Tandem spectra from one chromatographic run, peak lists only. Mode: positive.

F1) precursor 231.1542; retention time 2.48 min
dominant, > 50 %: 135.0926, 231.1554
major, 15–50 %: 86.0661, 132.0772, 195.1190
minor, 4–15 %: 87.0703, 93.0401, 139.0559, 149.1111, 152.0899, 177.1064, 185.1469, 212.1197
trace, ≤ 4 %: 199.0527

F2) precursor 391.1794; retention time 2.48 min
dominant, > 50 %: 391.1802
major, 15–50 %: 273.1110
minor, 4–15 %: 173.0492, 229.1407, 245.1146, 274.1135, 291.1227
trace, ≤ 4 %: 136.0516, 186.0582, 187.0666, 225.0825, 230.1364, 275.1250, 389.1328

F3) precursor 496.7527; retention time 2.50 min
dominant, > 50 %: 86.0660, 199.1625
major, 15–50 %: 116.0459, 227.1598, 369.1789, 496.7553
minor, 4–15 %: 177.0419, 187.0883, 200.1663, 266.0914, 461.1331, 488.2351, 494.2765, 495.1752

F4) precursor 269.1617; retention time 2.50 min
dominant, > 50 %: 269.1618
major, 15–50 %: 197.1035, 251.1512
minor, 4–15 %: 84.0527, 86.0649, 110.0424, 115.0516, 133.0797, 135.0910, 136.0563, 152.0472, 167.0655, 203.1227, 233.1334

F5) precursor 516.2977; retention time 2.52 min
dominant, > 50 %: 499.2708, 516.3022
major, 15–50 %: 89.0293, 133.0613, 207.1046, 500.2740, 514.2135
minor, 4–15 %: 86.0667, 110.0440, 136.0512, 201.1057, 212.0602, 265.0291, 514.2795

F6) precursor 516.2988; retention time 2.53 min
dominant, > 50 %: 499.2751
major, 15–50 %: 89.0313, 99.0146, 500.2755, 516.2943
minor, 4–15 %: 86.0667, 133.0623, 136.0499, 215.0940, 219.1143, 345.1401, 500.2032, 514.2124, 514.2808

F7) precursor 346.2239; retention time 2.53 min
dominant, > 50 %: 187.1253, 215.1229
major, 15–50 %: 86.0652, 142.0980, 188.1289, 233.1353, 344.1556
minor, 4–15 %: 84.0493, 143.0943, 185.1105, 245.1734, 267.0558, 328.1147, 329.0834

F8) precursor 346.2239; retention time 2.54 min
dominant, > 50 %: 187.1256, 215.1239
major, 15–50 %: 233.1381, 267.0512, 309.0661, 346.2270
minor, 4–15 %: 87.0691, 120.0539, 136.9966, 142.0995, 180.0863, 216.1254, 239.0532, 344.1584

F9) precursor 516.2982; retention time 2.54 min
dominant, > 50 %: 499.2714
major, 15–50 %: 87.0127, 89.0303, 136.0495, 157.1120, 173.1079, 187.0908, 215.1233, 229.1355, 243.1189, 500.2766, 514.2345, 514.2905, 516.3004

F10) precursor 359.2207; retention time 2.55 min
dominant, > 50 %: 200.1212, 228.1191
major, 15–50 %: 86.0666, 120.0534, 132.0771, 155.0958, 177.0462, 215.1217, 229.1137, 245.1153, 245.1678, 342.1331
minor, 4–15 %: 201.1087, 296.1256

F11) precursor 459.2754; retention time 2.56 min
dominant, > 50 %: 89.0301, 133.0619, 177.0916, 459.2786
major, 15–50 %: 86.0654, 110.0469, 136.0500, 185.0679, 215.1271, 225.1057, 247.0980, 342.1941, 444.1573, 457.2143

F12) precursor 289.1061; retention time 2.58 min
dominant, > 50 %: 229.0808, 289.1081
major, 15–50 %: 86.0668, 230.0874
minor, 4–15 %: 84.0514, 101.0464, 160.0539, 215.0664, 216.1246, 228.0658, 231.0892, 242.1732, 244.0835, 271.1500

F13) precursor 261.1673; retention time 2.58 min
dominant, > 50 %: 160.1133
major, 15–50 %: 84.0502, 86.0654, 104.0248, 120.0556, 138.0330, 144.0565, 161.1165, 180.9809, 187.1238, 214.1621, 215.0508, 215.1198, 244.1281

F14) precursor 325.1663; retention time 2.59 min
dominant, > 50 %: 164.0492, 182.0621
major, 15–50 %: 136.0529
minor, 4–15 %: 120.0534, 126.0664, 150.0315, 165.0534, 183.0640, 323.1381, 323.1883
trace, ≤ 4 %: 127.0150, 138.0687, 222.0963, 323.1089

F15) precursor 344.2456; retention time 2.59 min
dominant, > 50 %: 86.0667, 213.1436
major, 15–50 %: 183.1293, 185.1442, 186.1464, 199.1642, 229.1429, 233.1356, 342.2283
minor, 4–15 %: 120.0537, 129.0784, 211.1258, 215.1221, 231.1540

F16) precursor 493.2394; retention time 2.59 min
dominant, > 50 %: 493.2398
major, 15–50 %: 121.0730, 183.1272, 209.0789, 215.1235, 233.1172, 263.1265, 279.1222, 283.1553, 387.2133, 437.2346, 473.2189, 475.2349, 491.2144

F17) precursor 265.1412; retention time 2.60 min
dominant, > 50 %: 166.0649, 265.1424
major, 15–50 %: 120.0547, 121.0568, 165.0823
minor, 4–15 %: 104.0261, 116.0442, 144.0561, 165.1216, 167.0675, 179.0124, 207.0917, 216.1296, 219.0505

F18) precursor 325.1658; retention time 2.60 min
dominant, > 50 %: 164.0491, 182.0611
major, 15–50 %: 136.0513, 323.1876
minor, 4–15 %: 126.0649, 165.0509, 223.1300, 254.1024
trace, ≤ 4 %: 86.0669, 110.0448, 122.0315, 183.0658, 263.0722, 323.1543

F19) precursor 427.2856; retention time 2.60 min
dominant, > 50 %: 215.1215
minor, 4–15 %: 120.0535, 136.0535, 185.1460, 216.1255, 229.1390
trace, ≤ 4 %: 169.1074, 197.0894, 205.0789, 213.1448, 279.1224, 410.1945, 425.1355, 425.1816

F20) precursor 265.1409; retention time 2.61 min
dominant, > 50 %: 166.0662, 207.0951, 265.1397
major, 15–50 %: 120.0541, 165.0804, 167.0686
minor, 4–15 %: 148.0543, 169.0706, 183.0932, 194.0619, 225.1058, 247.0399, 247.0835, 263.1493

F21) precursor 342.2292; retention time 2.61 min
dominant, > 50 %: 229.1384, 342.2309
major, 15–50 %: 86.0654, 185.1459, 211.1286, 213.1431
minor, 4–15 %: 84.0507, 132.0766, 134.0715, 136.0563, 199.1621, 230.1455, 326.1535, 340.1293

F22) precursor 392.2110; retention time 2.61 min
dominant, > 50 %: 199.1254, 227.1237
major, 15–50 %: 98.0674, 136.0555, 171.1280, 235.1309, 392.2123
minor, 4–15 %: 86.0659, 88.0460, 116.0447, 120.0545, 166.0672, 200.1332, 228.1278

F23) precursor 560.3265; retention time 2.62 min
dominant, > 50 %: 543.3013, 560.3252
major, 15–50 %: 89.0297, 133.0634, 544.3017
minor, 4–15 %: 83.0187, 87.0141, 136.0558, 168.0442, 173.0592, 183.0681, 245.0957, 387.1217, 545.3057

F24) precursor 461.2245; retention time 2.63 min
dominant, > 50 %: 461.2250
major, 15–50 %: 285.1010, 327.1112, 398.1821, 415.2167
minor, 4–15 %: 86.0666, 137.0377, 160.0535, 170.0737, 221.0457, 267.0839, 416.2236, 443.2077, 459.2096

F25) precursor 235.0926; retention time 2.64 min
dominant, > 50 %: 235.0927
major, 15–50 %: 191.0629, 217.0817
minor, 4–15 %: 147.0676, 174.0553
trace, ≤ 4 %: 131.9802, 148.0696, 154.0047, 161.0859, 173.0497, 176.0527, 188.0254, 192.0658, 218.0822

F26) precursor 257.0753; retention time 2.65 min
dominant, > 50 %: 257.0767
minor, 4–15 %: 85.0549, 110.0448, 123.0989, 132.9690, 144.0776, 174.0528, 196.0064, 201.0981, 215.0624, 221.0362, 239.1213, 240.1424, 253.0606

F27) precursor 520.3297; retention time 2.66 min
dominant, > 50 %: 89.0297, 503.3035, 520.3300
major, 15–50 %: 133.0597, 177.0944, 504.3053
minor, 4–15 %: 86.0661, 116.0437, 129.0770, 136.0516, 197.1110, 517.2036, 518.1756, 518.2155

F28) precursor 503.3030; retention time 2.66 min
dominant, > 50 %: 89.0305, 133.0627, 503.3046
major, 15–50 %: 86.0659, 131.0453, 134.0668, 177.0933, 221.1191, 500.2275, 501.2302
minor, 4–15 %: 136.0530, 153.0475, 245.1172, 501.1322

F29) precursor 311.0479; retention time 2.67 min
dominant, > 50 %: 120.0554
major, 15–50 %: 130.9919, 132.9695, 174.9868, 192.9964, 211.0117, 311.0512
minor, 4–15 %: 81.0026, 86.0663, 150.9847, 175.9896, 229.0226, 309.1168, 309.1612

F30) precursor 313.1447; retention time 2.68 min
dominant, > 50 %: 120.0552
major, 15–50 %: 313.1458
minor, 4–15 %: 121.0587, 166.0643, 174.9860, 180.0827, 193.0005, 211.0124, 285.0513
trace, ≤ 4 %: 130.9888, 132.9716, 151.9923, 295.0963, 311.2003

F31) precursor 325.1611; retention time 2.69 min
dominant, > 50 %: 126.0665
major, 15–50 %: 263.1502
minor, 4–15 %: 83.0547, 86.0651, 127.0708, 136.0509, 137.0347, 164.0488, 165.0323, 182.0600, 200.0744, 307.1386, 308.1348, 323.1407

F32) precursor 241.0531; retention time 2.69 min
dominant, > 50 %: 241.0552
major, 15–50 %: 159.0442, 181.0261
minor, 4–15 %: 91.0237, 120.0700, 152.0882, 163.0798, 172.0117, 172.0320, 194.1434, 199.0170, 199.0334, 222.0362, 230.0452

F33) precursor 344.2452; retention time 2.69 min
dominant, > 50 %: 86.0661, 185.1457, 213.1430
major, 15–50 %: 186.1499, 214.1451, 231.1535, 344.2421
minor, 4–15 %: 129.0762, 143.0274, 199.1617, 227.1584, 245.1680, 342.1231, 342.2296

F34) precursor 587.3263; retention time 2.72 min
dominant, > 50 %: 89.0302, 133.0627, 587.3288
major, 15–50 %: 120.0539, 221.1249, 261.1209
minor, 4–15 %: 87.0123, 151.0746, 245.0616, 305.1437, 349.1730, 543.3036, 567.1954, 585.3150

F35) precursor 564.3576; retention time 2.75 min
dominant, > 50 %: 89.0290, 547.3322, 564.3593
major, 15–50 %: 133.0633, 177.0911, 562.1568
minor, 4–15 %: 86.0663, 87.0108, 180.0803, 203.0851, 219.0541, 283.1471, 548.3420, 562.3227

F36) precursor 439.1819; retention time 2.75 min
dominant, > 50 %: 439.1812
major, 15–50 %: 86.0676, 120.0536, 201.0383, 215.1227, 229.1389, 256.0486, 323.0797, 422.1569
minor, 4–15 %: 116.0434, 129.0766, 291.0504, 298.0962, 316.1323

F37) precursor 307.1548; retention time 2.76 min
dominant, > 50 %: 164.0501
major, 15–50 %: 123.0214, 136.0547, 138.0661, 152.0491, 170.0616, 180.0821, 182.0615, 307.1518
minor, 4–15 %: 130.0381, 159.0623, 163.0175, 292.0858, 305.1082

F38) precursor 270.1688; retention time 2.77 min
dominant, > 50 %: 252.1564, 270.1706
major, 15–50 %: 182.1358
minor, 4–15 %: 112.0292, 151.0163, 154.1376, 183.1332, 200.1476, 224.1615, 235.1553, 253.1593
trace, ≤ 4 %: 119.0611, 243.0728, 248.1268

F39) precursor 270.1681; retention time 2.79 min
dominant, > 50 %: 252.1567, 270.1688
major, 15–50 %: 182.1348, 235.1540, 253.1614
minor, 4–15 %: 86.0651, 119.0621, 154.1381, 200.1453, 224.1589
trace, ≤ 4 %: 132.0581, 171.0928, 186.0287, 223.1526

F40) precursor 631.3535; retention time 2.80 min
dominant, > 50 %: 89.0296, 631.3531
major, 15–50 %: 133.0617
minor, 4–15 %: 155.0500, 173.0618, 177.0944, 178.0953, 216.0797, 221.1180, 229.1399, 349.1772, 393.1981, 629.2812, 629.3234

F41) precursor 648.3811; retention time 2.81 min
dominant, > 50 %: 631.3573, 648.3807
major, 15–50 %: 89.0291, 133.0621
minor, 4–15 %: 87.0144, 131.0546, 136.0509, 166.0687, 175.0779, 177.0893, 331.1629, 632.3522, 633.3617, 646.1857

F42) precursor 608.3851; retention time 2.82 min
dominant, > 50 %: 591.3580, 608.3856
major, 15–50 %: 89.0301, 133.0618
minor, 4–15 %: 86.0661, 134.0629, 136.0546, 177.0916, 245.0998, 320.0996, 592.2448, 592.3568, 605.3045, 606.2163

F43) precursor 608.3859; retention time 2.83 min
dominant, > 50 %: 89.0305, 133.0625, 591.3627, 608.3825
major, 15–50 %: 177.0942, 592.3639
minor, 4–15 %: 86.0664, 180.0827, 185.0762, 205.0730, 217.1036, 593.3644, 605.3495, 606.2019

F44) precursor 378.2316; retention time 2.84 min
dominant, > 50 %: 120.0547, 213.1438
major, 15–50 %: 86.0662, 185.1456, 217.1217, 219.1329, 229.1390, 245.1150, 376.2126, 378.2312
minor, 4–15 %: 166.0642, 230.1415, 247.1278, 279.1534

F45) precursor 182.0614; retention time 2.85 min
dominant, > 50 %: 164.0489
major, 15–50 %: 136.0523, 182.0641
minor, 4–15 %: 84.0507, 97.9376, 120.0541, 121.0604, 122.9927, 123.0571, 141.9364, 159.9505, 160.0116, 165.0505, 170.0544

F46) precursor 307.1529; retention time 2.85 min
dominant, > 50 %: 138.0679, 164.0504, 180.0825, 291.1568
major, 15–50 %: 126.0669, 136.0512, 149.0382, 165.0526, 166.0661, 182.0635, 233.0549, 271.0459, 289.1455, 305.1692

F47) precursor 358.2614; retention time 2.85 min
dominant, > 50 %: 86.0664, 199.1630, 227.1561
major, 15–50 %: 87.0699, 126.0663, 200.1694, 203.0706, 228.1609, 245.1741, 282.1092, 339.1327, 356.1412
minor, 4–15 %: 89.0304, 323.0853

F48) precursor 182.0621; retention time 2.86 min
dominant, > 50 %: 136.0511, 164.0484
major, 15–50 %: 94.0375, 97.9407
minor, 4–15 %: 91.0285, 113.9407, 123.0260, 130.9791, 132.0584, 135.0833, 140.0420, 154.9743, 159.9483, 165.0568

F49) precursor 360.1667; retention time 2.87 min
dominant, > 50 %: 360.1673
minor, 4–15 %: 86.0658, 116.0463, 168.0842, 180.0843, 225.0978, 227.1601, 358.1742
trace, ≤ 4 %: 89.0264, 120.0174, 126.0672, 130.0614, 235.0612, 307.0520

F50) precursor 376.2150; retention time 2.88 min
dominant, > 50 %: 263.1251, 376.2151
minor, 4–15 %: 86.0660, 120.0557, 166.0682, 183.1307, 211.1282, 217.1177, 229.1368, 245.1133, 261.1499, 264.1274
trace, ≤ 4 %: 279.1588, 358.2055

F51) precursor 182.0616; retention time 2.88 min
dominant, > 50 %: 136.0518, 164.0504
major, 15–50 %: 97.9392
minor, 4–15 %: 79.0232, 101.9233, 113.0316, 136.0881, 139.0182, 140.9459, 141.9396, 153.0296, 170.0416, 182.0639
trace, ≤ 4 %: 159.9457

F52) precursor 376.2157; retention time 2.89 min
dominant, > 50 %: 263.1262, 376.2158
major, 15–50 %: 120.0545, 211.1285
minor, 4–15 %: 86.0662, 166.0657, 183.1308, 217.1203, 219.1352, 229.1387, 245.1162, 247.1229, 264.1287, 279.1580

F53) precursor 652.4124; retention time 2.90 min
dominant, > 50 %: 652.4105
major, 15–50 %: 89.0304, 133.0621, 635.3859
minor, 4–15 %: 164.0465, 177.0943, 180.0829, 182.0651, 389.1977, 636.3901, 650.2322, 650.2836
trace, ≤ 4 %: 219.1113, 392.1731

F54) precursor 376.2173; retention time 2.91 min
dominant, > 50 %: 120.0546, 263.1258, 376.2155
major, 15–50 %: 86.0659, 211.1281, 217.1178, 229.1388, 245.1151, 264.1305, 279.1546
minor, 4–15 %: 104.0258, 126.0652, 219.1322, 230.1389

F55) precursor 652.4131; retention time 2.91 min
dominant, > 50 %: 652.4135
major, 15–50 %: 133.0603, 635.3821
minor, 4–15 %: 89.0289, 162.0766, 177.0926, 206.0955, 240.0891, 282.0768, 283.0546, 550.1879, 636.3876, 650.2371, 650.2999

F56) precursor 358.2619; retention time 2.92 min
dominant, > 50 %: 86.0663, 199.1621, 227.1590
major, 15–50 %: 180.0799, 245.1719, 358.2589
minor, 4–15 %: 84.0504, 87.0695, 132.0776, 148.0894, 197.0820, 200.1642, 228.1611, 294.1410

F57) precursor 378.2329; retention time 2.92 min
dominant, > 50 %: 86.0662, 120.0564, 213.1445, 229.1391, 263.1262, 376.2173
major, 15–50 %: 89.0316, 172.0923, 180.0834, 185.1448, 211.1256, 217.1217, 219.1335, 247.1305

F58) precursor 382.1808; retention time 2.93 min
dominant, > 50 %: 382.1814
minor, 4–15 %: 89.0298, 180.0823, 379.6732
trace, ≤ 4 %: 83.0188, 86.0656, 116.0437, 120.0560, 133.0615, 166.0675, 305.1744, 331.1636, 371.1935, 380.1828

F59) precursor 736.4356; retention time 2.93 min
dominant, > 50 %: 736.4330
major, 15–50 %: 89.0294, 133.0608, 719.4067, 720.4125
minor, 4–15 %: 87.0142, 99.0167, 134.0648, 155.0473, 173.0596, 177.0927, 221.1177, 721.4232, 734.2964

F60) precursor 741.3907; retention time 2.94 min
dominant, > 50 %: 741.3915
trace, ≤ 4 %: 86.0649, 185.1426, 721.4058, 737.4413, 738.3525, 738.4266, 739.2661

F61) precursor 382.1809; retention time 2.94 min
dominant, > 50 %: 382.1806
minor, 4–15 %: 86.0684, 180.0808, 191.1004
trace, ≤ 4 %: 89.0294, 116.0441, 120.0545, 126.0665, 205.0329, 257.1066, 303.1338, 305.1405, 371.6867, 380.1737

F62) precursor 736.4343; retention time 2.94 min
dominant, > 50 %: 736.4338
major, 15–50 %: 89.0293, 133.0613, 177.0918, 719.4052
minor, 4–15 %: 87.0142, 283.2493, 300.1400, 375.1984, 720.4141, 721.3949, 734.8940
trace, ≤ 4 %: 183.0670, 376.1218

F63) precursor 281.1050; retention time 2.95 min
dominant, > 50 %: 281.1032
major, 15–50 %: 86.0645, 107.0211, 133.0409, 145.0412, 161.0396, 263.0942
minor, 4–15 %: 84.0499, 166.0654, 180.0825, 187.0566, 235.1026, 239.0865, 279.1482

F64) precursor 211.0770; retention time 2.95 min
dominant, > 50 %: 211.0772
minor, 4–15 %: 84.9292, 123.0571, 126.0642, 141.9938, 146.0581, 156.0593, 158.0668, 163.9880, 166.0326, 167.0497, 178.0217, 193.0575, 194.0989

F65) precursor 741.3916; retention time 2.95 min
dominant, > 50 %: 741.3898
trace, ≤ 4 %: 183.1337, 188.0523, 192.0805, 212.0832, 252.0834, 300.1182, 355.0728, 375.1765, 585.1890, 587.2739, 606.2592, 738.2440, 739.2181

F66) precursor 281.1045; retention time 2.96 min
dominant, > 50 %: 281.1057
major, 15–50 %: 86.0662, 107.0217
minor, 4–15 %: 84.0495, 133.0410, 145.0403, 161.0383, 166.0647, 180.0812, 187.0588, 235.0903, 239.0903, 263.0925, 279.1578

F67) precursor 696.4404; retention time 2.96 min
dominant, > 50 %: 696.4398
major, 15–50 %: 89.0306, 133.0616, 679.4137
minor, 4–15 %: 87.0133, 110.0457, 135.0200, 177.0943, 259.0130, 427.2547, 694.2939, 694.3564
trace, ≤ 4 %: 295.0458, 694.2090

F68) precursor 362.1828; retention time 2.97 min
dominant, > 50 %: 362.1827
minor, 4–15 %: 86.0649, 120.0567, 121.0396, 130.0601, 169.0765, 180.0810, 181.0925, 216.0867, 236.0841, 293.1999, 306.1678, 315.1100, 343.1605

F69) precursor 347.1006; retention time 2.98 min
dominant, > 50 %: 347.1011
minor, 4–15 %: 126.0670, 137.0348, 144.0592, 147.0200, 163.0537, 173.1060, 180.0832, 241.1157, 328.1444, 329.1525, 345.1696, 345.2090
trace, ≤ 4 %: 84.0494

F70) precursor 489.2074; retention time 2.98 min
dominant, > 50 %: 489.2115
major, 15–50 %: 120.0560, 169.0562, 180.0832, 251.0940, 261.1107, 263.1349, 277.1092, 283.1042, 315.1014, 361.1442, 411.1833, 471.1934, 487.2600

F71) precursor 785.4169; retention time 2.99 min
dominant, > 50 %: 785.4177
trace, ≤ 4 %: 87.0128, 89.0284, 133.0648, 296.0416, 764.4312, 765.4406, 781.4650, 782.3927, 782.4744, 783.4767

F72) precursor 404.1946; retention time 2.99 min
dominant, > 50 %: 404.1956
minor, 4–15 %: 89.0299, 393.2011, 393.6994, 402.1880
trace, ≤ 4 %: 86.0664, 120.0555, 133.0613, 180.0814, 208.0845, 230.1009, 274.1257, 391.1790, 401.6851

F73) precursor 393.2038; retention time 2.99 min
dominant, > 50 %: 89.0297, 133.0619
major, 15–50 %: 86.0655, 87.0124, 90.0341, 180.0820, 208.0798, 230.0986, 349.1799, 391.1874
minor, 4–15 %: 137.0338, 196.0820, 200.0742, 219.1087

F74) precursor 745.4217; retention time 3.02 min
dominant, > 50 %: 745.4211
trace, ≤ 4 %: 120.0554, 130.0610, 180.0809, 199.0907, 305.1768, 355.1303, 406.1673, 725.2205, 729.3019, 741.4728, 742.3893, 742.4527, 743.3702

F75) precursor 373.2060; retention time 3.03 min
dominant, > 50 %: 89.0304, 133.0616, 170.0401
major, 15–50 %: 86.0656, 144.0518, 155.0779, 166.0673, 177.0945, 180.0821, 188.0842, 210.1015, 228.1072, 241.0681, 371.1696

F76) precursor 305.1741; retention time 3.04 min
dominant, > 50 %: 180.0819
major, 15–50 %: 305.1729
minor, 4–15 %: 120.0543, 121.0615, 138.0688, 166.0650, 167.0710, 181.0867, 245.1524, 258.0961
trace, ≤ 4 %: 108.0538, 124.0482, 232.1194, 244.0813

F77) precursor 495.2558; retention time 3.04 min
dominant, > 50 %: 180.0833, 477.2473, 495.2577
major, 15–50 %: 99.0141, 116.0427, 120.0547, 217.0891, 362.1567, 435.2304, 478.2481, 479.2548, 493.2030, 493.2350, 493.2992

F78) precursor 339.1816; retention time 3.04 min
dominant, > 50 %: 164.0496, 182.0623
major, 15–50 %: 136.0509
minor, 4–15 %: 126.0663, 150.0325, 152.0480, 165.0521, 183.0653, 184.0749, 289.1425, 290.1458, 307.1536, 339.1767
trace, ≤ 4 %: 276.1268

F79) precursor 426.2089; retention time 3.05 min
dominant, > 50 %: 426.2098
minor, 4–15 %: 89.0310, 133.0610, 180.0819, 230.0993, 423.6991
trace, ≤ 4 %: 168.0847, 252.1195, 305.1456, 347.1628, 349.1729, 391.1911, 415.2218, 424.2161

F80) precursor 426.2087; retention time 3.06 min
dominant, > 50 %: 426.2083
minor, 4–15 %: 89.0298, 252.1140
trace, ≤ 4 %: 133.0602, 180.0806, 230.1028, 296.1418, 300.1208, 415.2194, 415.7179, 416.2214, 423.7012, 424.1354, 424.2089

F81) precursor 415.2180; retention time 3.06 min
dominant, > 50 %: 89.0307, 180.0807
major, 15–50 %: 86.0686, 87.0135, 99.0157, 116.0448, 133.0610, 155.0498, 159.0689, 161.0632, 177.0921, 198.0692, 272.1671, 413.2089

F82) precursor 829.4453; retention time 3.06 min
dominant, > 50 %: 829.4452
minor, 4–15 %: 825.4951, 826.4962
trace, ≤ 4 %: 164.0479, 180.0819, 212.0302, 303.1659, 305.1729, 339.1761, 392.1528, 421.1535, 653.2294, 809.4664, 827.4794

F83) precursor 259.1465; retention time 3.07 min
dominant, > 50 %: 126.0670, 225.1185
major, 15–50 %: 83.0546, 110.0444, 162.0799, 168.0831, 226.1212, 259.1475
minor, 4–15 %: 116.0434, 127.0686, 164.0960, 180.0846, 228.1385, 229.1329

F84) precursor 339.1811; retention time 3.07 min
dominant, > 50 %: 164.0494, 182.0624
major, 15–50 %: 136.0511, 165.0525
minor, 4–15 %: 126.0674, 137.0565, 167.0715, 168.0826, 183.0652, 214.0901, 339.1814
trace, ≤ 4 %: 86.0659, 120.0533, 321.1609

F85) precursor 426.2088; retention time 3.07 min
dominant, > 50 %: 180.0826, 426.2099
major, 15–50 %: 305.1755
minor, 4–15 %: 86.0647, 120.0544, 126.0667, 181.0884, 215.1258, 251.0663, 306.1834, 415.2127
trace, ≤ 4 %: 130.0660, 407.1651, 415.7228

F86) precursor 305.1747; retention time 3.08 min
dominant, > 50 %: 180.0824, 305.1751
major, 15–50 %: 166.0657, 245.1505
minor, 4–15 %: 108.0538, 124.0499, 138.0676, 168.0824, 181.0863
trace, ≤ 4 %: 120.0554, 121.0619, 139.0707, 162.0696, 167.0716

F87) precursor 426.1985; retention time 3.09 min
dominant, > 50 %: 180.0822
major, 15–50 %: 305.1752
minor, 4–15 %: 181.0849, 306.1785
trace, ≤ 4 %: 126.0688

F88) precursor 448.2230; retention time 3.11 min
dominant, > 50 %: 448.2219
minor, 4–15 %: 89.0306, 180.0814, 437.2305, 445.7116, 446.2495, 446.3181
trace, ≤ 4 %: 86.0669, 111.0167, 133.0607, 250.1285, 296.1406, 304.1226, 445.2288

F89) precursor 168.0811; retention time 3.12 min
dominant, > 50 %: 108.0536, 168.0823
major, 15–50 %: 84.9300
minor, 4–15 %: 109.0556, 125.9660, 143.9740, 150.0701, 161.9849
trace, ≤ 4 %: 85.0643, 86.9263, 107.0454, 109.8650, 132.9135

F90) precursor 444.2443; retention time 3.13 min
dominant, > 50 %: 301.1440, 444.2424
major, 15–50 %: 152.0488, 180.0823
minor, 4–15 %: 141.0435, 168.0811, 227.0986, 229.1205, 241.1190, 293.1735, 302.1474, 426.2411, 442.1948, 442.2311

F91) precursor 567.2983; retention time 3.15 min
dominant, > 50 %: 567.2959
minor, 4–15 %: 89.0301, 133.0623, 180.0855, 229.1370, 305.1458, 393.2055, 437.2301, 556.3047, 556.8049, 564.2872, 564.7864, 565.2875
trace, ≤ 4 %: 177.0921

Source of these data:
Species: Homo sapiens
Mass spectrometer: maXis
Material: feces on swab
Treatment: storage in 95% ethanol
Title: 20200205 FecalKit LCMS Evaluation
